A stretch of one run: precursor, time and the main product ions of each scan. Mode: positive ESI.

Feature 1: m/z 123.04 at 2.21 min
100.0246(0.067);105.0338(1.000);105.0700(0.052);116.9663(0.021);117.9661(0.122)

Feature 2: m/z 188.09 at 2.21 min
100.9917(0.032);110.0491(0.188);119.0015(0.026);119.0543(1.000);128.0597(0.145);145.0173(0.149);146.0598(0.120);147.0501(0.029);147.0782(0.033);163.0277(0.629);164.9844(0.048);181.0375(0.039)

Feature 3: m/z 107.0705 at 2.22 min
105.0450(0.105);105.0702(1.000)

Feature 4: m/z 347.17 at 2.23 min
137.0593(0.021);151.0390(0.025);185.0420(0.036);185.1147(1.000);187.0075(0.022);243.0705(0.030);247.0076(0.056);273.0233(0.113);291.0336(0.098);347.1674(0.911)

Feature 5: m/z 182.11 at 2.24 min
116.9664(0.427);119.0543(0.583);122.1045(0.159);126.0438(0.612);128.0589(0.166);132.0618(0.112);139.9821(0.577);145.0172(0.197);149.0481(0.190);154.0750(1.000);156.9974(0.133);163.0276(0.670);175.0636(0.370);176.9808(0.125)

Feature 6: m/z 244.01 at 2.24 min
105.0338(0.685);116.9664(0.087);139.9821(0.078);142.9816(0.025);143.9816(0.038);183.1017(0.032);186.1486(0.031);187.0078(0.055);188.0088(0.149);202.9811(0.061);208.1409(0.030);220.9921(1.000);226.0619(0.040);244.0081(0.370)

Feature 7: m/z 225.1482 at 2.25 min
107.0858(0.127);111.0807(0.128);119.0856(0.118);121.1012(0.115);123.0804(0.186);125.0961(0.132);137.0959(0.222);147.1167(0.094);149.0959(0.394);165.1271(0.139);167.1065(0.109);189.1271(0.186);207.1377(1.000);225.1483(0.089)

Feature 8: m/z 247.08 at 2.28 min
105.0339(0.048);125.0962(0.035);129.0222(0.035);131.0383(0.075);147.0325(0.051);149.0485(0.194);167.0589(0.049);175.0640(0.454);189.0909(0.068);193.0745(0.353);201.0798(0.066);212.1361(0.032);219.0901(1.000);237.1006(0.233)

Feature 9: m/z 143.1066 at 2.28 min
101.0964(0.386);102.0133(0.030);105.0704(0.023);107.0858(0.462);120.0238(0.324);125.0962(1.000);143.1065(0.223)

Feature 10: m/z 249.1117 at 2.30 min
129.0699(0.060);131.0855(0.104);157.0646(0.059);159.0803(0.254);161.0960(0.096);171.0802(0.053);187.0752(0.234);189.0909(0.132);199.0748(0.030);204.0779(0.122);216.0779(0.034);221.1167(0.047);231.1014(0.105);249.1118(1.000)

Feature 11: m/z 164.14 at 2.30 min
101.0964(0.029);102.0998(0.173);107.0705(0.188);108.0738(0.190);116.9664(0.110);117.9661(0.141);132.0526(0.023);139.9821(0.418);140.9819(1.000);164.1431(0.095)

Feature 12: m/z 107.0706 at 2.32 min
102.7891(0.099);105.0703(1.000)

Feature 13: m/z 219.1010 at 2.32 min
105.0337(0.112);129.0699(0.082);131.0856(0.170);141.0695(0.094);157.0647(0.150);159.0802(0.270);169.0644(0.106);174.0674(0.282);175.0757(0.102);186.0673(0.068);189.0908(0.898);191.1063(0.091);201.0910(0.382);219.1012(1.000)

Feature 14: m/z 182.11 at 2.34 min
110.0489(0.096);113.0362(0.087);116.9662(0.173);119.0542(0.537);122.1046(0.089);126.0438(0.619);128.0592(0.098);132.0623(0.100);139.9819(0.315);145.0168(0.116);149.0485(0.172);154.0749(1.000);163.0276(0.625);175.0640(0.340)

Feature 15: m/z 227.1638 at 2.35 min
107.0858(0.207);109.1014(1.000);121.0285(0.179);121.1013(0.243);123.0805(0.805);125.0961(0.475);127.1118(0.331);133.1011(0.343);149.1324(0.231);151.1116(0.938);165.0546(0.280);173.1323(0.262);191.1429(0.322);209.1535(0.534)

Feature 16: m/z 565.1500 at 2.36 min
295.0599(0.313);307.0594(0.230);325.0702(0.482);337.0700(0.349);349.0702(0.480);361.0697(0.224);379.0807(1.000);391.0809(0.759);397.0916(0.199);409.0913(0.693);427.1020(0.430);433.0909(0.294);445.0910(0.176);481.1132(0.215)

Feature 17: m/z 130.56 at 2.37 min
100.9914(0.596);103.0546(0.457);107.9507(0.271);113.9639(0.426);119.0017(1.000);119.0543(0.114);125.9608(0.159)

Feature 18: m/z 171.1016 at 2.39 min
101.0601(0.023);101.0965(0.053);107.0858(0.744);111.0441(0.023);111.0807(0.088);117.0700(0.058);125.0962(1.000);135.0803(0.133);135.1162(0.039);153.0909(0.058);171.1012(0.049)

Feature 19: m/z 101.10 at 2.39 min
100.9914(0.385);101.0601(1.000);101.0792(0.456)

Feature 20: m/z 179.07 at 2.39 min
105.0338(0.697);105.0701(0.259);107.0495(0.265);116.9636(0.245);119.0492(0.331);119.0856(0.189);133.0648(0.247);133.1011(0.474);134.9738(0.147);143.0856(0.125);147.0439(1.000);161.0596(0.609);161.0960(0.440);179.0705(0.779)

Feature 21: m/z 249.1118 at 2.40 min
129.0699(0.062);131.0855(0.103);157.0645(0.058);159.0803(0.254);161.0959(0.080);171.0801(0.054);187.0751(0.260);189.0908(0.140);199.0750(0.041);204.0779(0.118);216.0779(0.045);221.1167(0.050);231.1013(0.115);249.1119(1.000)

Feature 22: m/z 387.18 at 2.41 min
116.9663(0.046);142.9817(0.174);156.9973(0.030);168.9969(0.061);187.0078(0.651);211.0075(0.023);213.0234(0.529);217.0545(0.034);225.0600(0.118);243.0703(0.506);257.0494(0.898);269.0858(0.180);313.1120(1.000);387.1854(0.240)

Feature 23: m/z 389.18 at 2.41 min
187.0078(0.030);189.0042(0.066);192.0393(0.064);215.0201(0.050);227.0586(0.175);235.0624(0.032);245.0693(1.000);257.0505(0.049);259.0464(0.078);263.0798(0.610);313.1120(0.095);315.1099(0.110);371.1743(0.074);389.1833(0.447)

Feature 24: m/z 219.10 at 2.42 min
105.0338(0.107);129.0699(0.094);131.0855(0.225);141.0698(0.115);157.0647(0.150);159.0802(0.329);169.0643(0.094);174.0673(0.319);175.0753(0.098);186.0672(0.093);187.0750(0.125);189.0908(1.000);201.0908(0.419);219.1014(0.961)

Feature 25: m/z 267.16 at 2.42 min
129.0698(0.032);131.0855(0.065);157.0646(0.036);159.0802(0.167);161.0959(0.050);171.0801(0.034);187.0751(0.206);189.0907(0.102);204.0779(0.079);219.1013(0.070);221.1169(0.040);231.1013(0.077);249.1117(1.000);267.1562(0.407)

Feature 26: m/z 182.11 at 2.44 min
104.0311(0.123);110.0489(0.175);116.9664(0.304);119.0542(0.677);125.0359(0.118);126.0437(0.726);128.0594(0.112);131.0379(0.114);139.9821(0.479);145.0168(0.250);149.0485(0.206);154.0749(1.000);163.0276(0.600);175.0642(0.410)

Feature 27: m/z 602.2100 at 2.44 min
163.0749(0.030);167.0701(0.167);187.0753(0.033);193.0861(0.049);219.1018(0.044);233.1167(0.024);237.1113(0.024);249.1118(1.000);250.1151(0.498);251.1174(0.358);459.1329(0.024);477.1441(0.085);495.1532(0.184);519.1503(0.035)

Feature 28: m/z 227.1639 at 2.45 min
107.0857(0.148);109.1014(1.000);121.1013(0.172);123.0805(0.450);125.0962(0.244);127.1117(0.280);133.1011(0.208);149.1324(0.179);151.1116(0.703);167.1429(0.085);169.1221(0.148);173.1324(0.186);191.1429(0.204);209.1535(0.375)

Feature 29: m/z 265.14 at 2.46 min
117.0701(0.053);145.0647(0.186);173.0596(0.516);175.0755(0.019);187.0756(0.020);187.1112(0.019);190.0622(0.122);203.0701(0.087);205.0858(0.262);205.1207(0.025);207.1012(0.033);217.0857(0.238);247.1328(0.023);265.1407(1.000)

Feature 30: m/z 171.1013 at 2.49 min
101.0964(0.056);107.0858(0.740);109.0649(0.021);109.1014(0.020);111.0808(0.106);117.0701(0.041);125.0962(1.000);135.0805(0.116);153.0912(0.071);171.1009(0.041)

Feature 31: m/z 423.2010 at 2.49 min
107.0494(0.040);131.0491(0.061);149.0596(0.046);155.0704(0.038);161.0596(0.093);163.0752(0.162);167.0701(1.000);181.0500(0.032);181.0854(0.044);187.0753(0.031);193.0858(0.211);233.1172(0.039);405.1872(0.033);423.1966(0.233)

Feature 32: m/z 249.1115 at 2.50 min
129.0700(0.059);131.0855(0.108);157.0646(0.067);159.0803(0.266);161.0960(0.107);171.0799(0.055);187.0751(0.264);189.0908(0.148);199.0748(0.041);204.0779(0.120);216.0781(0.035);221.1167(0.045);231.1013(0.110);249.1117(1.000)

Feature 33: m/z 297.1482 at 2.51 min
107.0494(0.139);133.0648(0.316);199.0751(0.104);211.0751(0.361);221.0963(0.085);223.0754(0.349);223.1109(0.228);225.0908(0.092);233.0958(0.122);237.0906(1.000);251.1061(0.164);251.1426(0.114);261.1268(0.492);279.1372(0.698)

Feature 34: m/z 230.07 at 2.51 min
100.9912(0.023);105.0338(1.000);106.0372(0.029);119.0016(0.024);141.0909(0.135);145.0172(0.040);149.0596(0.153);163.0276(0.314);179.0010(0.076);181.0381(0.059);197.0119(0.366);207.0537(0.122);215.0224(0.135);230.0706(0.020)

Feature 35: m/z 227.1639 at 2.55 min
107.0857(0.106);109.1015(1.000);121.1013(0.133);123.0806(0.377);125.0962(0.273);127.1118(0.322);133.1012(0.169);149.1323(0.175);151.1117(0.468);167.1429(0.087);169.1222(0.093);173.1323(0.160);191.1428(0.157);209.1534(0.313)

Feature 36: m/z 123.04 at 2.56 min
100.0247(0.068);105.0338(1.000);105.0704(0.083);117.9663(0.097)

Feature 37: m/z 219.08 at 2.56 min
105.0338(1.000);131.0858(0.082);143.0358(0.136);145.0170(0.097);149.0596(0.127);157.0648(0.056);159.0804(0.130);163.0276(0.505);174.0673(0.120);175.0753(0.073);181.0381(0.105);189.0907(0.355);197.0115(0.053);201.0908(0.161)

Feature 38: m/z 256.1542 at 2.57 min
105.0338(1.000);106.0370(0.123);133.0286(0.063);143.0360(0.303);145.0168(0.066);149.0597(0.348);152.0411(0.068);163.0277(0.506);163.1055(0.038);181.0383(0.061);197.0122(0.049);221.1167(0.060);227.0583(0.139);245.0686(0.404)

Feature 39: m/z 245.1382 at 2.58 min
107.0858(0.185);109.1014(0.032);111.0807(0.026);117.0701(0.023);125.0962(1.000);135.0804(0.090);143.1066(0.058);153.0909(0.087);163.1119(0.023);171.1013(0.265);189.1120(0.597);227.0596(0.025);227.1274(0.252);245.1380(0.403)

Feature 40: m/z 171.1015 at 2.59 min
101.0966(0.068);105.0702(0.042);107.0858(0.657);109.0652(0.037);109.1015(0.021);111.0806(0.086);117.0703(0.038);125.0962(1.000);135.0805(0.124);153.0910(0.075);171.1000(0.048)

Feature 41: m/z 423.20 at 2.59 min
107.0494(0.044);131.0492(0.050);149.0596(0.061);161.0595(0.099);163.0753(0.166);167.0702(1.000);181.0856(0.054);187.0747(0.038);193.0859(0.202);201.0910(0.037);219.1016(0.039);233.1165(0.037);405.1884(0.054);423.1951(0.293)

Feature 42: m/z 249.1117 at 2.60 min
129.0697(0.074);131.0856(0.095);157.0646(0.051);159.0803(0.258);161.0958(0.095);171.0802(0.063);187.0752(0.269);189.0907(0.132);199.0753(0.038);204.0780(0.142);216.0777(0.046);221.1170(0.052);231.1011(0.113);249.1118(1.000)

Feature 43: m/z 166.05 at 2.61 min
100.9914(0.055);105.0338(1.000);106.0370(0.068);114.9711(0.036);119.0017(0.103);137.0122(0.040);139.9821(0.048);141.9784(0.039);142.9665(0.115);142.9785(0.125);143.0017(0.033);145.0169(0.125);161.0122(0.073);163.0276(0.606)

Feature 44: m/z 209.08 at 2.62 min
103.0545(0.168);121.0649(0.363);123.0805(0.188);125.0598(0.117);131.0491(0.162);133.1012(0.143);145.0283(0.368);149.0596(0.522);151.1115(0.193);153.0544(0.125);177.0544(1.000);181.0856(0.182);191.0700(0.533);209.0806(0.559)

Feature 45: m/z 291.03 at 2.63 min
105.0337(0.238);105.0700(0.022);116.9663(0.042);123.0443(0.035);139.0388(0.055);149.0595(0.030);202.9811(0.034);204.9971(0.026);220.9922(0.377);247.0077(1.000);261.0235(0.106);268.0540(0.041);273.0233(0.482);291.0338(0.495)

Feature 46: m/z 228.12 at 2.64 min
105.0338(0.264);110.1046(0.021);125.0960(0.055);126.0995(0.097);149.0596(1.000);182.0526(0.025);189.1118(0.025);190.1150(0.057);223.0750(0.044)

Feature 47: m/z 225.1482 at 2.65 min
107.0858(0.034);109.0650(0.028);119.0856(0.038);121.0648(0.029);121.1011(0.025);127.0754(0.044);135.0803(0.027);137.0960(0.233);147.1167(0.052);149.0959(0.135);165.1273(0.069);189.1273(0.110);207.1377(1.000);225.1462(0.150)

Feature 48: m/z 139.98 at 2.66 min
116.9663(1.000);125.0232(0.102);139.9820(0.783)

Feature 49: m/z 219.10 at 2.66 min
105.0338(0.527);129.0699(0.089);131.0855(0.164);141.0696(0.094);157.0647(0.114);159.0803(0.244);163.0276(0.238);169.0644(0.091);174.0674(0.292);175.0751(0.105);189.0908(1.000);191.1063(0.085);201.0907(0.358);219.1013(0.873)

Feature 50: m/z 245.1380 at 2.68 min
107.0858(0.184);109.1016(0.038);111.0807(0.028);125.0962(1.000);135.0805(0.096);143.1066(0.065);153.0911(0.090);171.1013(0.357);189.1119(0.496);227.1273(0.290);245.1380(0.358)

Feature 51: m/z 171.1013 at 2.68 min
101.0963(0.080);105.0702(0.038);107.0858(0.680);109.0651(0.022);111.0806(0.066);117.0701(0.022);125.0961(1.000);135.0804(0.120);153.0907(0.046);171.1010(0.020)

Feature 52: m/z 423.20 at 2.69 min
107.0494(0.049);131.0491(0.063);133.0646(0.029);149.0594(0.050);151.0752(0.042);161.0596(0.092);163.0752(0.159);167.0701(1.000);181.0858(0.052);187.0753(0.031);193.0858(0.211);201.0911(0.027);233.1169(0.037);405.1876(0.028)

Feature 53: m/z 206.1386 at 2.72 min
107.0857(0.077);125.0962(0.589);135.0799(0.047);141.9780(0.025);143.1065(0.054);153.0909(0.054);171.1013(0.327);189.1120(1.000)

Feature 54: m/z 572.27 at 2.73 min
131.0492(0.031);151.0753(0.047);161.0596(0.060);163.0752(0.243);167.0701(1.000);177.0907(0.041);179.0700(0.049);181.0857(0.109);187.0750(0.035);193.0858(0.333);233.1169(0.067);237.1116(0.046);323.1273(0.051);355.1535(0.097)

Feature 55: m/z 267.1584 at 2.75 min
121.1013(0.095);123.0805(0.142);125.0598(0.110);125.0961(0.089);141.0909(0.112);149.0961(0.158);167.1066(0.194);189.1273(0.207);191.1064(0.260);207.1378(0.210);209.1170(1.000);231.1377(0.236);249.1481(0.402);267.1567(0.406)

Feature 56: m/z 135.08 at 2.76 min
105.0701(0.079);107.0495(0.091);107.0858(0.720);109.0648(0.030);115.0541(0.018);117.0700(0.160);135.0804(1.000)

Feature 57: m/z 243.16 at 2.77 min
105.0702(0.302);107.0860(0.240);111.0807(0.399);121.1012(0.223);123.1169(0.401);133.1011(0.186);137.1323(0.482);139.0751(0.210);147.1167(0.423);165.1272(0.676);183.1379(1.000);207.1378(0.315);220.0921(0.199);225.1475(0.244)

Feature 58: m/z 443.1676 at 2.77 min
105.0338(0.075);123.0442(0.065);139.0387(0.035);149.0596(0.201);187.0079(0.026);233.0781(1.000);247.0078(0.072);273.0232(0.249);291.0338(0.234);339.0921(0.021)

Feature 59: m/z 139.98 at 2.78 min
116.9663(1.000);122.1047(0.056);139.9820(0.718)

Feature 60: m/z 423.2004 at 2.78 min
107.0494(0.048);131.0493(0.062);145.0649(0.031);151.0755(0.032);161.0595(0.105);163.0752(0.156);167.0701(1.000);181.0855(0.049);187.0753(0.033);193.0856(0.212);201.0909(0.036);231.0900(0.079);249.1008(0.052);423.1941(0.151)

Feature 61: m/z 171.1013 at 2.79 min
101.0963(0.039);107.0858(0.721);109.0645(0.030);109.1014(0.098);111.0443(0.113);111.0807(0.140);125.0962(1.000);135.0801(0.145);135.1166(0.188);139.0392(0.032);143.1064(0.024);153.0908(0.149);153.1277(0.102);171.1002(0.163)

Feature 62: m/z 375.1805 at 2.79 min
103.0546(0.049);131.0491(0.125);133.0647(0.062);135.0804(0.059);137.0596(1.000);151.0753(0.116);161.0595(0.061);163.0752(0.503);167.0702(0.540);175.0753(0.082);177.0909(0.311);179.0702(0.062);193.0858(0.191);375.1776(0.088)

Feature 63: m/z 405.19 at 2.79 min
107.0495(0.049);131.0491(0.060);133.0647(0.041);137.0598(0.034);147.0439(0.027);151.0756(0.038);161.0596(0.114);163.0752(0.177);167.0702(1.000);181.0859(0.066);193.0858(0.235);219.1010(0.029);323.1263(0.031);405.1879(0.292)

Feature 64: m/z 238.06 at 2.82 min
105.0338(1.000);106.0373(0.033);149.0596(0.542);150.0634(0.022);150.9840(0.149);182.9736(0.056);194.9738(0.043);200.9845(0.026);212.9842(0.181);215.0392(0.050);220.9893(0.086)

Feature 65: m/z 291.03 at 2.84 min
105.0338(0.272);116.9664(0.057);149.0596(0.029);187.0082(0.022);202.9813(0.039);204.9977(0.021);219.0134(0.020);220.9922(0.379);247.0078(1.000);261.0233(0.088);273.0233(0.484);291.0339(0.466)

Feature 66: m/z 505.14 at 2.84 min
163.0274(0.034);179.0014(0.050);197.0119(0.230);215.0225(0.079);249.0428(0.058);267.0537(1.000);285.0641(0.270);295.0485(0.931);313.0591(0.129)

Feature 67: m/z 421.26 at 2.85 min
105.0339(0.110);123.0435(0.067);125.0592(0.028);149.0595(0.435);151.0391(0.031);167.0701(0.093);183.0654(0.186);211.0640(0.037);229.0744(1.000);233.1172(0.029);247.0848(0.476);249.1117(0.097);267.0535(0.098);403.1725(0.034)

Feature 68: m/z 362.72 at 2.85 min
102.0680(0.373);105.0337(0.106);107.0859(0.036);124.0807(0.142);133.0859(1.000);134.0893(0.072);149.0231(0.034);149.0598(0.267);150.0631(0.100);167.0703(0.110);177.1123(0.166);257.0749(0.062);267.0531(0.038);317.0302(0.067)

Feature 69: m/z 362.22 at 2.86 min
102.0678(0.431);105.0336(0.067);111.0731(0.032);115.0758(0.030);124.0809(0.169);131.0705(0.040);133.0859(1.000);149.0596(0.144);150.0632(0.095);177.1119(0.156);267.0535(0.037)

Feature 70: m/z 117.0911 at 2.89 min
100.1121(0.041);104.9693(0.037);115.0542(0.214);117.0912(1.000)

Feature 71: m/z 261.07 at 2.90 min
116.9663(0.171);139.9820(0.168);149.0233(0.021);197.0280(0.031);215.0390(0.371);238.0550(1.000)

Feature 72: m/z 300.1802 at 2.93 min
101.0600(0.103);109.0650(0.046);129.0545(0.072);137.0960(0.146);165.0912(0.067);167.1064(0.052);183.1014(0.169);187.1119(0.060);205.1221(0.276);223.1326(0.740);229.1215(0.073);247.1325(0.474);265.1430(1.000);283.1536(0.137)

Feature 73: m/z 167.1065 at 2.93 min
102.9706(0.148);107.0858(0.634);109.0651(0.165);121.1013(1.000);123.0804(0.109);125.0598(0.121);125.0960(0.130);131.0855(0.228);139.0390(0.104);139.1116(0.125);149.0233(0.135);149.0961(0.656);149.1323(0.163);167.1065(0.872)

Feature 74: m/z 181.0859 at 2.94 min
105.0338(1.000);121.0648(0.034);121.1012(0.082);123.0441(0.372);125.0598(0.032);135.0804(0.084);135.1168(0.034);139.9819(0.030);142.0260(0.035);153.0542(0.032);163.0751(0.082);163.1113(0.038);171.0649(0.129);181.0845(0.113)

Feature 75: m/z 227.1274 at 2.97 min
107.0858(0.355);109.1015(0.430);111.0443(0.317);121.0285(0.656);121.1013(0.413);123.0805(0.478);125.0962(0.387);135.1168(0.593);151.1116(0.407);163.1116(1.000);167.0702(0.347);181.1222(0.454);209.1540(0.299);227.1273(0.571)

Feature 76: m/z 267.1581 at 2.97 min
107.0857(0.124);119.0856(0.122);123.0806(0.131);151.0749(0.122);163.1115(0.152);181.1224(0.140);189.1270(0.122);191.1065(0.155);207.1375(0.146);209.1170(0.215);231.1379(0.179);249.1112(0.130);249.1478(0.267);267.1563(1.000)

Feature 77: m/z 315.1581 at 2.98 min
105.0702(0.065);107.0494(1.000);109.0650(0.066);121.0650(0.039);125.0963(0.049);133.0647(0.667);149.0598(0.076);181.0496(0.077);211.0752(0.090);223.0757(0.061);225.0910(0.038);237.0906(0.118);251.1061(0.036);279.1360(0.119)

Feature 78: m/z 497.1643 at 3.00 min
109.0287(0.026);125.0598(0.044);151.0389(1.000);153.0544(0.044);169.0494(0.138);185.0806(0.154);275.0911(0.029);295.0809(0.088)

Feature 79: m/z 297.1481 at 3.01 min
105.0702(0.096);107.0494(0.449);133.0647(1.000);199.0752(0.195);211.0752(0.439);213.0910(0.106);219.0807(0.074);223.0750(0.371);225.0908(0.134);237.0906(0.958);251.1063(0.139);261.1263(0.174);279.1370(0.653);297.1451(0.361)

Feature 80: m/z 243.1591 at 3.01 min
107.0858(0.227);109.1015(0.202);111.0806(0.239);123.0806(0.195);123.1169(1.000);133.1012(0.628);139.0752(0.192);139.1115(0.213);165.1273(0.313);173.1325(0.269);187.1327(0.216);207.1377(0.306);225.1476(0.200);243.1579(0.179)

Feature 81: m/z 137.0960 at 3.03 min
105.0449(0.031);107.0859(0.035);109.0650(0.112);109.1014(0.507);117.0701(0.024);119.0493(0.132);119.0856(0.388);122.0364(0.034);137.0960(1.000)

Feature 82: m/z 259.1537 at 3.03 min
107.0857(0.076);111.1171(0.093);121.1013(0.662);125.0959(0.049);131.0850(0.054);139.1116(1.000);149.0960(0.107);151.0387(0.131);156.1095(0.049);157.1218(0.053);185.1169(0.121);203.1275(0.676);241.1414(0.058);259.1530(0.369)

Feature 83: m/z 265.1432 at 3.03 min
109.0649(0.156);121.1011(0.146);123.0803(0.208);137.0957(0.168);145.1012(0.150);159.1166(0.144);161.0959(0.197);165.0908(0.451);187.1118(0.213);197.0120(0.172);201.1273(0.139);205.1219(0.264);247.1324(0.259);265.1415(1.000)

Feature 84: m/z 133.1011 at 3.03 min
103.0545(0.028);105.0702(0.815);115.0544(0.032);131.0855(0.050);133.1011(1.000)

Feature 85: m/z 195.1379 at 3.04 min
107.0858(0.733);121.1013(0.592);125.0599(0.459);131.0855(0.345);135.0802(0.456);135.1169(1.000);137.0959(0.493);149.0962(0.530);149.1325(0.352);159.1167(0.520);177.0910(0.554);177.1276(0.778);177.1638(0.532);195.1368(0.688)

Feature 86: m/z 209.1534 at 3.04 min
107.0857(0.381);109.0650(0.274);109.1014(0.890);111.0807(0.323);121.0648(0.327);127.0754(0.358);133.1012(0.657);139.1115(0.275);149.0595(0.519);151.1115(0.363);153.0909(1.000);173.1323(0.371);177.0544(0.604);209.1532(0.353)

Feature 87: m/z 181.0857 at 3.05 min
105.0338(1.000);107.0858(0.095);121.0650(0.090);121.1013(0.259);123.0441(0.759);125.0601(0.059);135.0804(0.253);135.1167(0.084);139.9819(0.083);145.1010(0.052);163.0752(0.185);163.1114(0.113);171.0650(0.133);181.0849(0.190)

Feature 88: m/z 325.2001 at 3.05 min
109.0651(0.125);123.0806(0.178);125.0960(0.109);133.1014(0.091);135.0806(0.098);149.0962(0.091);161.0957(0.110);163.1116(0.116);181.0491(0.130);205.1221(0.162);209.1154(0.115);289.1795(0.200);307.1889(0.150);325.1982(1.000)

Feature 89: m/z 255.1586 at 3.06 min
105.0338(0.204);111.0805(0.033);121.0285(0.123);123.0805(0.094);141.0909(0.253);149.0596(0.979);151.0754(0.097);151.1115(0.036);169.0858(1.000);179.0698(0.081);191.1433(0.036);209.1534(0.130);237.1485(0.039);255.1563(0.139)

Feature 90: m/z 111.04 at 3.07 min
111.0444(0.381);111.0807(1.000)

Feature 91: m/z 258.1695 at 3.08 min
101.0602(0.024);104.0709(0.226);109.1015(0.129);113.0600(0.033);119.0493(0.027);119.0857(0.142);137.0961(0.232);154.1226(0.028);155.1065(1.000);181.1225(0.047);222.1487(0.087);223.1331(0.029);240.1592(0.073)

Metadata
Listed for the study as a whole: Homo sapiens, Felis catus
Acquired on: qExactive
Method: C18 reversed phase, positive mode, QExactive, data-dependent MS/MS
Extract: 70% methanol swab extract
Project: Fermentation Festival Samples GNPS
